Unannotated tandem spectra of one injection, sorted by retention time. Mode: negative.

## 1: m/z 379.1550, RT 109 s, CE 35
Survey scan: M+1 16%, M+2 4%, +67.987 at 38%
(183.011 8)
(311.167 100)

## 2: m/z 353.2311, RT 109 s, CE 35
(96.959 100)
(104.959 10)
(107.006 10)
(115.039 13)
(122.976 9)
(171.001 9)
(196.144 14)
(206.885 9)
(274.317 9)
(307.175 14)
(353.226 12)
(353.234 16)

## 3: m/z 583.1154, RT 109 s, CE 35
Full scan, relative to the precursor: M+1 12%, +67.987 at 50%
(112.985 12)
(174.955 7)
(265.147 6)
(297.152 4)
(311.167 100)
(312.170 5)
(325.182 4)
(379.154 35)

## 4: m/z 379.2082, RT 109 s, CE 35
(183.011 7)
(311.167 100)

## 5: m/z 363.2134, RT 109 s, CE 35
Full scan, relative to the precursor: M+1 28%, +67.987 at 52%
(183.011 8)
(297.151 100)
(297.241 7)

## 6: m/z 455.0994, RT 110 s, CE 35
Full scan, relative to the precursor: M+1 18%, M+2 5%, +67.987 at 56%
(112.985 100)
(289.053 7)
(311.167 12)
(319.226 5)
(387.213 10)
(391.232 5)
(409.243 7)

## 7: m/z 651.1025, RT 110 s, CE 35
(112.985 18)
(174.955 5)
(180.972 4)
(265.147 5)
(277.183 5)
(311.167 100)
(325.183 9)
(363.213 5)
(379.154 28)
(515.128 4)

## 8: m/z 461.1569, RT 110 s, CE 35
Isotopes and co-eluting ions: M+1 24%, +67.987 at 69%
(325.183 100)
(355.197 4)
(393.170 12)

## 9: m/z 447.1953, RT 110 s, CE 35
(112.985 4)
(174.955 4)
(311.167 100)
(379.154 13)

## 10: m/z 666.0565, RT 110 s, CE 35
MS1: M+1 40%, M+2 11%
(184.039 2)
(221.060 1)
(249.054 1)
(311.167 1)
(325.182 1)
(326.186 1)
(358.998 2)
(486.028 1)
(515.044 1)
(543.037 1)
(590.065 1)
(620.064 4)
(636.058 2)
(652.054 1)
(666.057 100)

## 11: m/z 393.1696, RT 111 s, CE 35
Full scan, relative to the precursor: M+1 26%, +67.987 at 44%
(183.011 6)
(325.182 100)

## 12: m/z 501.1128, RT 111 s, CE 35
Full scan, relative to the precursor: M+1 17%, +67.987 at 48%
(100.933 11)
(112.985 12)
(158.975 13)
(253.155 4)
(297.151 100)
(297.242 9)
(365.139 17)
(365.229 7)
(395.228 5)
(423.259 5)
(455.300 14)

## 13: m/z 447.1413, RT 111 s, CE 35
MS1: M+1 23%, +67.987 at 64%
(112.985 4)
(174.955 4)
(311.167 100)
(363.213 5)
(379.154 11)

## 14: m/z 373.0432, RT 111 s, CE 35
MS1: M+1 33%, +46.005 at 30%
(80.996 9)
(104.954 9)
(110.144 8)
(208.975 22)
(214.155 12)
(225.006 39)
(297.190 9)
(309.190 9)
(312.960 9)
(327.166 11)
(327.202 77)
(327.239 59)
(328.237 9)
(337.184 9)
(357.012 100)
(358.993 10)
(373.044 26)

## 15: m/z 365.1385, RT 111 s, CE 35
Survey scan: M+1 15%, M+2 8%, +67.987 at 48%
(183.011 10)
(297.151 100)
(297.242 19)
(319.226 10)

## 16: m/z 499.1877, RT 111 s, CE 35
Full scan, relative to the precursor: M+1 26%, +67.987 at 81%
(73.031 9)
(82.077 8)
(100.933 26)
(112.985 100)
(115.920 19)
(153.938 9)
(158.974 18)
(295.226 80)
(299.303 8)
(311.167 26)
(316.752 8)
(317.209 27)
(363.214 96)
(443.117 8)
(453.235 19)
(453.287 11)

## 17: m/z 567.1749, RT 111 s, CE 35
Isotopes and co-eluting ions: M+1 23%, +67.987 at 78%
(86.013 9)
(112.985 100)
(120.969 15)
(158.975 10)
(248.959 11)
(277.216 19)
(295.227 68)
(311.167 33)
(317.208 13)
(325.183 19)
(363.213 64)
(563.978 10)

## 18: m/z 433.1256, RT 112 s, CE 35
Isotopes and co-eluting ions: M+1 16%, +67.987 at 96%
(112.985 9)
(227.046 5)
(297.151 100)
(297.242 21)
(365.139 12)
(365.229 17)

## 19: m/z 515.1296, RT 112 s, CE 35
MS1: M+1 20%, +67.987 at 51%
(112.985 10)
(174.955 7)
(295.226 6)
(311.167 100)
(379.154 22)

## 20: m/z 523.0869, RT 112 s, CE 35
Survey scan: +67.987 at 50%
(75.916 6)
(78.870 7)
(81.868 6)
(94.120 7)
(112.985 100)
(180.971 15)
(295.028 7)
(295.227 9)
(311.168 9)
(319.145 7)
(319.225 8)
(325.182 10)
(387.213 27)
(392.972 10)
(440.717 7)

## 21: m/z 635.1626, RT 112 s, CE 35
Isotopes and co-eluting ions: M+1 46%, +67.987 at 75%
(112.985 100)
(141.997 18)
(196.813 19)
(237.224 19)
(242.934 18)
(248.959 34)
(265.147 22)
(277.182 30)
(291.198 42)
(293.178 25)
(295.226 41)
(311.167 26)
(325.182 30)
(363.214 70)
(431.202 25)

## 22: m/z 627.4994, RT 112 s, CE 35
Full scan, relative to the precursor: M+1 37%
(100.933 7)
(111.862 5)
(150.167 5)
(202.958 5)
(277.182 8)
(277.216 11)
(278.891 5)
(291.199 14)
(293.177 9)
(295.226 100)
(311.167 40)
(315.251 6)
(325.183 9)
(326.184 7)
(560.449 6)

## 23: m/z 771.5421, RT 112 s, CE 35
(89.075 4)
(104.957 5)
(112.985 16)
(166.195 6)
(192.128 6)
(198.826 7)
(277.182 12)
(325.182 100)
(334.387 7)
(343.274 7)
(483.270 8)
(548.779 7)
(645.569 9)
(722.450 8)

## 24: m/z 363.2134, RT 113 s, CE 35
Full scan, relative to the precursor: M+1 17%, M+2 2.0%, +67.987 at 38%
(183.011 9)
(297.151 100)
(297.242 61)
(301.215 7)
(319.226 35)

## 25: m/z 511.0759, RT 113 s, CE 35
(102.956 9)
(112.985 12)
(208.975 13)
(223.028 15)
(225.006 100)
(228.014 12)
(291.199 15)
(299.025 15)
(315.061 25)
(325.183 24)
(326.186 16)
(333.072 61)
(344.907 9)
(357.012 21)
(373.043 21)
(435.239 16)
(465.168 38)
(465.250 15)

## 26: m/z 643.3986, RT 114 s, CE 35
(245.303 4)
(250.735 5)
(293.179 6)
(295.227 7)
(311.167 39)
(325.183 100)
(325.204 5)
(326.185 6)
(332.176 5)
(391.459 4)
(630.201 5)

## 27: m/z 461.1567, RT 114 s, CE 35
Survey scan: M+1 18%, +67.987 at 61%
(325.183 100)
(393.170 12)

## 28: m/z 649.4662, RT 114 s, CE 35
(96.926 23)
(112.985 29)
(291.197 24)
(293.178 58)
(311.168 27)
(325.183 100)
(514.144 26)

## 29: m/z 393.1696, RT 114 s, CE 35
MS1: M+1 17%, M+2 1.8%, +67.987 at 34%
(183.011 6)
(325.182 100)

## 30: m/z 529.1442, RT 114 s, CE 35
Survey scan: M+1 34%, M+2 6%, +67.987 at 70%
(325.183 100)
(393.170 17)

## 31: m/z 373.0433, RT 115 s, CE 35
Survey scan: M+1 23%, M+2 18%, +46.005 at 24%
(166.847 8)
(177.897 8)
(208.975 11)
(225.006 35)
(242.724 8)
(305.214 48)
(306.719 8)
(316.127 8)
(357.012 100)
(373.043 21)

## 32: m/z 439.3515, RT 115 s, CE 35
(77.879 78)
(359.009 93)
(382.223 100)
(389.080 89)

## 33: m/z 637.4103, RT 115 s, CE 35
(112.985 7)
(291.199 15)
(295.226 7)
(305.214 12)
(311.167 23)
(319.225 5)
(325.183 100)
(326.185 10)
(339.199 6)
(533.536 4)

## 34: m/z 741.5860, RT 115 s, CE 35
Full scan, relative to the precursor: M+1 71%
(235.164 5)
(276.757 4)
(277.216 11)
(291.916 4)
(295.226 100)
(325.182 34)
(365.659 5)
(441.272 4)
(514.412 4)
(556.637 4)
(673.354 9)

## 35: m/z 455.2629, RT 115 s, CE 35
(112.985 100)
(130.853 12)
(130.987 13)
(134.179 12)
(140.947 17)
(311.167 15)
(325.182 45)
(387.213 38)
(391.232 89)
(409.242 57)

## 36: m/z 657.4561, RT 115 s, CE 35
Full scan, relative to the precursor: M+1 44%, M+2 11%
(325.182 100)
(339.198 4)

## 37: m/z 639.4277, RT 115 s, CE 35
(136.150 5)
(168.978 5)
(291.198 23)
(293.178 10)
(305.214 10)
(319.226 29)
(325.183 100)
(327.178 7)
(339.199 16)
(340.202 10)
(539.823 6)
(607.755 6)
(632.723 6)

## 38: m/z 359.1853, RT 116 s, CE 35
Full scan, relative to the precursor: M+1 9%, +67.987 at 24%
(79.957 14)
(291.198 100)
(295.226 58)
(313.237 8)

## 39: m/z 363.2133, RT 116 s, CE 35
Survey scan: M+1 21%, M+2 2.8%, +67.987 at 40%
(69.034 5)
(167.055 4)
(167.107 5)
(185.118 7)
(257.226 8)
(279.230 4)
(288.356 5)
(297.152 5)
(297.242 100)
(301.215 16)
(319.226 96)
(324.261 4)
(324.727 4)

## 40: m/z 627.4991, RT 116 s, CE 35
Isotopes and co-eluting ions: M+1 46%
(100.933 5)
(277.216 11)
(291.199 9)
(293.178 9)
(293.210 4)
(295.226 100)
(311.168 5)
(325.183 12)
(339.198 8)

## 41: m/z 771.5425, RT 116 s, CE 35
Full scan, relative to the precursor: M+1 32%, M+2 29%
(305.213 8)
(325.182 100)

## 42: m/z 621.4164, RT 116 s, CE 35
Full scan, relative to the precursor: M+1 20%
(183.011 5)
(305.215 4)
(325.183 100)

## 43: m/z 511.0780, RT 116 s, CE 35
(150.988 6)
(223.027 29)
(225.006 100)
(228.015 8)
(239.058 7)
(243.017 11)
(268.952 5)
(291.199 12)
(299.024 10)
(315.061 12)
(322.117 5)
(325.183 18)
(326.186 22)
(333.071 42)
(357.012 27)
(373.043 25)
(447.062 6)
(465.169 31)

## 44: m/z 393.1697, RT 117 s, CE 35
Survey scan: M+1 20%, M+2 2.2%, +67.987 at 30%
(183.011 5)
(325.183 100)

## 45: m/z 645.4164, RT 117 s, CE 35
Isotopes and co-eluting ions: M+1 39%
(295.226 14)
(305.214 15)
(325.183 100)
(339.198 11)
(599.375 4)

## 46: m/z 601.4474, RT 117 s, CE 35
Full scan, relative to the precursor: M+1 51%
(112.984 7)
(188.023 7)
(269.211 6)
(287.202 6)
(291.197 6)
(305.214 100)
(349.225 6)
(400.865 6)
(408.080 6)
(427.515 6)
(530.597 6)
(570.870 6)

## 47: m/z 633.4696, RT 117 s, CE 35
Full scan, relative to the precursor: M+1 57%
(80.010 11)
(93.935 12)
(104.017 11)
(119.870 12)
(135.893 15)
(291.199 66)
(293.178 51)
(295.227 30)
(297.241 16)
(319.225 37)
(325.182 22)
(331.075 13)
(337.258 15)
(339.198 100)
(501.566 12)
(600.882 14)

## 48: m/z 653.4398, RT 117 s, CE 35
(85.083 11)
(104.966 13)
(109.010 11)
(112.985 16)
(182.055 10)
(291.198 20)
(292.874 13)
(293.178 12)
(305.214 42)
(311.166 13)
(321.240 13)
(325.183 82)
(326.186 18)
(327.178 17)
(339.198 100)
(625.510 14)
(637.665 14)

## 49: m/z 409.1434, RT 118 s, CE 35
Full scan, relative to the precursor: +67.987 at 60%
(252.294 4)
(263.834 4)
(325.183 100)
(341.195 17)
(391.232 4)

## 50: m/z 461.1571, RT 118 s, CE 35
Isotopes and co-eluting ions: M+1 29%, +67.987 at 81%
(325.183 100)
(393.169 14)

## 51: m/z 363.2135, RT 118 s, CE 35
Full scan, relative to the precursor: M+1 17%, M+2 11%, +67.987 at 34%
(115.039 4)
(167.107 4)
(185.117 7)
(257.226 8)
(279.231 6)
(297.242 100)
(301.216 15)
(319.226 65)

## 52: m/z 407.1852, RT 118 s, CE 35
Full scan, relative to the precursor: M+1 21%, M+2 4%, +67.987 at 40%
(183.011 5)
(339.198 100)

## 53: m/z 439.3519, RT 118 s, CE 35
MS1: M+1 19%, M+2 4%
(65.976 79)
(77.104 84)
(101.921 79)
(104.968 81)
(109.954 81)
(119.834 85)
(325.184 90)
(395.294 100)
(430.847 90)

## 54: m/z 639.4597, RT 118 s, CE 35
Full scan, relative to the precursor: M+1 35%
(112.985 7)
(183.011 5)
(291.198 8)
(297.241 7)
(299.256 4)
(305.214 14)
(306.218 5)
(319.226 12)
(325.183 38)
(339.198 100)
(340.201 12)
(367.245 5)
(639.454 7)

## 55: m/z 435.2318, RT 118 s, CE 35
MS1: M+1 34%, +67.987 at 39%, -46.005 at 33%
(72.986 6)
(112.985 33)
(149.009 13)
(156.109 7)
(165.040 8)
(223.027 26)
(245.985 7)
(291.199 10)
(297.046 10)
(299.257 100)
(318.927 7)
(367.245 93)
(371.064 16)

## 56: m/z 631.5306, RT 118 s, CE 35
(297.242 6)
(299.258 100)
(305.214 4)
(325.183 11)
(339.198 14)

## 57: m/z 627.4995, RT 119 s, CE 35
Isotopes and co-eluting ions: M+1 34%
(171.102 6)
(263.714 4)
(277.215 7)
(277.756 4)
(291.198 11)
(295.226 100)
(305.214 36)
(307.209 5)
(325.181 7)
(326.185 8)
(339.198 34)
(407.186 9)
(550.626 4)

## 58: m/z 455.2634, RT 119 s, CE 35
(91.885 10)
(106.941 10)
(112.985 78)
(123.866 10)
(125.119 11)
(311.240 11)
(319.224 13)
(325.181 15)
(365.673 11)
(387.214 43)
(387.781 11)
(391.232 100)
(409.243 84)
(439.846 12)
(455.268 21)

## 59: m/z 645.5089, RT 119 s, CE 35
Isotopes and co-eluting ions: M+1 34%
(186.928 16)
(248.307 11)
(295.226 82)
(299.258 41)
(305.214 43)
(313.237 17)
(325.183 95)
(339.198 100)
(345.241 64)
(347.258 15)
(456.451 12)
(510.163 14)

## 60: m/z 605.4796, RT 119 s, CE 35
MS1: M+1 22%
(79.957 6)
(291.198 7)
(305.214 100)

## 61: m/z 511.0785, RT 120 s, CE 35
(87.928 12)
(120.050 13)
(223.027 29)
(225.006 67)
(244.086 13)
(290.009 15)
(315.060 28)
(326.186 20)
(333.072 100)
(465.168 60)

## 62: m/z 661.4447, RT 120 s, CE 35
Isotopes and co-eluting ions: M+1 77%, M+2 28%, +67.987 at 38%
(291.198 7)
(325.183 5)
(339.198 100)
(661.447 10)

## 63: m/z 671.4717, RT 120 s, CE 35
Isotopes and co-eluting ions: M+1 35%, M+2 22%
(183.011 5)
(339.198 100)

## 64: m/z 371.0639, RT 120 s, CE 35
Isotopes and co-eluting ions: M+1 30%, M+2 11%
(79.957 15)
(225.006 13)
(282.994 5)
(305.214 100)
(357.012 14)

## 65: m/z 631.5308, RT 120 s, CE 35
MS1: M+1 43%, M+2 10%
(231.904 5)
(291.197 6)
(295.227 16)
(297.241 6)
(299.257 100)
(300.261 55)
(301.264 30)
(305.214 12)
(315.193 5)
(319.228 17)
(339.198 30)
(368.137 6)
(383.209 13)
(401.669 5)
(498.966 5)
(506.235 5)
(529.973 5)
(579.836 5)

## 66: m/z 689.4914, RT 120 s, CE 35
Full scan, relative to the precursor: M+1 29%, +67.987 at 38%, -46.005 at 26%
(299.257 100)
(319.227 16)
(321.240 4)
(339.198 7)
(367.244 53)
(463.282 5)
(621.505 28)

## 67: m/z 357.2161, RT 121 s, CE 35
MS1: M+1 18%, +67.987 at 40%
(61.072 20)
(73.906 21)
(77.884 18)
(196.791 20)
(222.088 20)
(233.011 19)
(239.887 21)
(293.210 46)
(299.258 69)
(311.241 26)
(351.166 24)
(352.925 22)
(357.216 100)

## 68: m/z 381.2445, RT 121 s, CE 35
(86.113 10)
(96.959 100)
(183.102 13)
(251.089 12)
(267.106 15)
(279.231 28)
(295.226 57)
(297.241 45)
(301.213 13)
(317.208 42)
(335.219 37)

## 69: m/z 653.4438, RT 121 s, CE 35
(80.004 8)
(88.976 8)
(112.985 15)
(121.917 9)
(207.997 9)
(290.135 9)
(291.200 10)
(305.214 50)
(319.228 14)
(321.242 14)
(325.183 15)
(339.198 100)
(353.213 22)

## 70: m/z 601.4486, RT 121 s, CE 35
(269.210 5)
(299.257 64)
(300.261 100)
(301.263 57)
(305.214 32)

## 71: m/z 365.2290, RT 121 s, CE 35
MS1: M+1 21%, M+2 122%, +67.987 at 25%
(115.039 5)
(185.117 4)
(279.231 7)
(297.242 100)
(301.216 11)
(319.226 38)
(365.229 31)

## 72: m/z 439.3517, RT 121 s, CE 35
(82.088 41)
(96.960 100)
(197.056 45)
(228.044 42)
(291.334 47)
(337.280 44)
(396.330 56)

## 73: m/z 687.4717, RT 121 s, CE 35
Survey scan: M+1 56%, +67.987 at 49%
(104.936 9)
(124.070 8)
(135.154 8)
(237.883 7)
(297.241 30)
(299.258 43)
(325.183 21)
(339.198 100)
(365.230 24)
(367.246 17)
(406.849 9)
(491.877 9)
(509.327 10)
(619.488 25)
(628.511 10)
(633.130 9)
(641.426 15)

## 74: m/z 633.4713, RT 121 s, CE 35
(299.258 100)
(300.261 44)
(301.264 21)
(305.214 13)
(319.230 17)
(339.198 11)
(383.210 9)
(448.304 4)

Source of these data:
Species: Homo sapiens
Acquired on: Obitrap ID-X Tribrid
Material: tibial bone
Method: HILIC, negative ESI, metabolomics
Clinical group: deceased body donor
Decomposition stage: Fresh
Time: 2-10 days (fresh, pre-placement)
Data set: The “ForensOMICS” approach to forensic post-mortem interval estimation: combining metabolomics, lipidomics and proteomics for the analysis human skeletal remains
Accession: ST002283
